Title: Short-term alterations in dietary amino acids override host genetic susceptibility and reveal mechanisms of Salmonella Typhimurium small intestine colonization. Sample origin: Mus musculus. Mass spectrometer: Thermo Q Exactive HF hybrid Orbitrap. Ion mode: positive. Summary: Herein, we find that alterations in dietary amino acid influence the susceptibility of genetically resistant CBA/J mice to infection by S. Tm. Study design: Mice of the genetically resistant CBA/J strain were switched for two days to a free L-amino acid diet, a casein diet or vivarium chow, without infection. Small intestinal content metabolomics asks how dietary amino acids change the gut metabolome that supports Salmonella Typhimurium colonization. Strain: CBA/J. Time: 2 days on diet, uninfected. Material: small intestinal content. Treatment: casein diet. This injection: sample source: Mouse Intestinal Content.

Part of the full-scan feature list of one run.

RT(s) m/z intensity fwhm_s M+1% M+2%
676 243.6554 6.0e5 8 4 -
677 74.0964 2.8e6 2 - -
677 118.0862 8.9e5 5 - -
678 74.0964 3.0e6 1 - -
678 777.3192 5.2e5 5 - -
678 84.9602 3.4e6 1 - -
679 777.8210 3.8e5 4 54 -
679 118.0861 9.0e5 2 - -
679 162.0761 5.7e5 4 - -
680 593.1176 3.2e5 9 - -
680 118.0861 9.1e5 2 - -
680 162.0761 5.5e5 1 - -
680 486.3032 4.0e5 9 23 -
681 509.1653 1.7e6 8 20 -
681 255.0862 6.0e5 8 - -
681 74.0964 3.3e6 5 - -
681 146.1652 7.7e5 2 - -
681 509.1744 4.1e5 5 - -
682 162.0761 5.8e5 2 - -
682 143.9969 6.8e5 4 - -
683 162.0761 5.7e5 2 - -
684 118.0861 9.1e5 4 - -
684 778.3129 1.4e6 5 16 -
685 777.8112 1.9e6 5 30 -
685 840.3353 2.4e6 5 79 -
685 868.8459 6.1e5 6 79 -
685 859.3086 3.0e5 5 72 -
687 162.0761 5.8e5 6 - -
687 143.9969 5.0e5 11 - -
688 712.3062 4.7e5 5 59 -
690 84.9601 1.0e6 13 - -
690 162.0761 5.7e5 1 - -
690 118.0861 8.8e5 4 - -
692 947.8804 1.7e6 6 89 -
692 741.8010 3.0e6 5 67 -
692 956.3936 3.2e5 6 98 -
693 162.0761 6.0e5 4 - -
693 134.0812 3.2e5 44 - -
693 677.1970 4.2e5 6 55 -
694 125.9862 1.9e6 2 - -
694 116.0706 3.8e5 40 - -
694 125.9863 1.8e6 2 - -
694 600.2611 1.5e6 6 26 6
694 309.1655 9.3e5 19 13 -
694 912.3621 2.2e6 6 88 -
694 920.8752 3.7e5 6 86 -
695 162.0761 5.8e5 1 - -
695 74.0964 3.0e6 7 - -
695 125.9862 1.7e6 5 - -
696 162.0761 6.0e5 2 - -
696 118.0862 8.7e5 2 - -
697 74.0964 2.7e6 3 - -
697 585.2614 1.6e6 9 23 -
698 686.3089 5.8e5 11 - -
698 162.0761 5.8e5 1 - -
699 125.9863 1.4e6 1 - -
699 74.0964 2.8e6 2 - -
699 118.0862 8.6e5 2 - -
699 943.8673 3.6e5 5 82 -
700 162.0761 5.6e5 1 - -
701 74.0964 2.7e6 1 - -
702 118.0862 8.9e5 4 - -
703 74.0964 2.8e6 2 - -
703 167.0129 5.3e5 13 - -
704 162.0762 5.5e5 3 - -
704 446.2245 3.0e5 11 21 -
705 947.8807 7.2e5 5 86 -
705 162.0762 5.5e5 2 - -
705 948.8835 3.3e5 5 14 -
706 125.9863 1.0e6 7 - -
707 74.0964 2.6e6 2 - -
708 162.0762 5.5e5 3 - -
708 74.0964 2.8e6 2 - -
711 74.0964 2.7e6 3 - -
711 118.0862 8.9e5 5 - -
712 74.0964 2.7e6 3 - -
712 125.9863 8.6e5 3 - -
712 758.2235 4.9e5 7 64 -
712 162.0762 5.6e5 3 - -
714 74.0964 2.6e6 1 - -
714 74.0964 2.7e6 2 - -
715 118.0862 8.6e5 3 - -
715 162.0762 5.4e5 5 - -
716 74.0964 2.6e6 2 - -
716 74.0964 2.7e6 2 - -
716 125.9863 8.2e5 2 - -
717 74.0964 2.7e6 4 - -
717 118.0862 8.7e5 1 - -
718 167.0129 3.7e5 18 - -
719 741.2910 1.3e6 5 66 -
721 74.0964 2.7e6 3 - -
721 118.0862 8.3e5 1 - -
722 125.9863 7.1e5 2 - -
723 74.0964 2.7e6 3 - -
723 125.9863 7.5e5 4 - -
724 162.0762 5.6e5 5 - -
725 74.0964 2.5e6 1 - -
725 118.0861 8.2e5 2 - -
726 162.0761 5.9e5 3 - -
726 134.0812 3.2e5 18 - -
